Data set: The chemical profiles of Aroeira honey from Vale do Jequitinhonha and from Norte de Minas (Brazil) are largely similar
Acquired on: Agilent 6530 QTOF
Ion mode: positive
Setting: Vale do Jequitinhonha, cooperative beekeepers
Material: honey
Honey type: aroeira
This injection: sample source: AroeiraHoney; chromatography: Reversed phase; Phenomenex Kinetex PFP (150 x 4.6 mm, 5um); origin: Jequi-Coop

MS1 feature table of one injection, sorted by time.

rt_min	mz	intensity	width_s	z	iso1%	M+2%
6.24	220.096	1.9e3	6	-	-	-
6.24	135.045	1.5e3	10	-	-	-
6.24	120.906	1.1e3	10	-	-	-
6.24	250.089	1.0e3	7	-	-	-
6.24	394.210	9.8e2	9	-	-	-
6.25	120.081	2.6e3	6	-	-	-
6.25	244.097	2.3e3	5	-	-	-
6.25	166.086	1.9e3	5	-	-	-
6.25	170.997	1.4e3	14	-	-	-
6.25	174.092	1.3e3	4	-	-	-
6.26	208.097	1.0e3	6	-	-	-
6.26	105.033	9.6e2	3	-	-	-
6.26	129.102	9.3e2	10	-	-	-
6.27	330.146	1.2e3	6	-	-	-
6.27	119.049	9.7e2	8	-	-	-
6.27	162.131	1.1e3	15	-	-	-
6.27	159.068	1.0e3	5	-	-	-
6.28	132.081	3.1e3	4	-	-	-
6.28	122.054	9.8e2	4	-	-	-
6.29	232.098	1.6e3	7	-	-	-
6.29	126.949	1.3e3	6	-	-	-
6.29	158.061	9.9e2	4	-	-	-
6.30	323.124	1.6e3	4	-	-	-
6.31	193.932	1.1e3	11	-	-	-
6.33	339.156	1.1e3	7	-	-	-
6.33	265.026	1.0e3	5	-	-	-
6.33	104.049	9.8e2	5	-	-	-
6.33	122.097	3.9e3	4	-	-	-
6.33	140.957	1.3e3	10	-	-	-
6.34	315.160	9.2e2	5	-	-	-
6.37	265.024	1.4e3	43	-	-	-
6.38	196.131	2.4e3	5	-	-	-
6.39	134.943	1.1e3	10	-	-	-
6.40	126.952	9.5e2	6	-	-	-
6.41	328.189	9.7e2	4	-	-	-
6.42	144.102	1.1e3	13	-	-	-
6.43	501.160	1.2e3	5	-	-	-
6.43	175.921	1.0e3	6	-	-	-
6.43	216.979	1.1e3	15	-	-	-
6.44	490.189	2.2e3	3	-	-	-
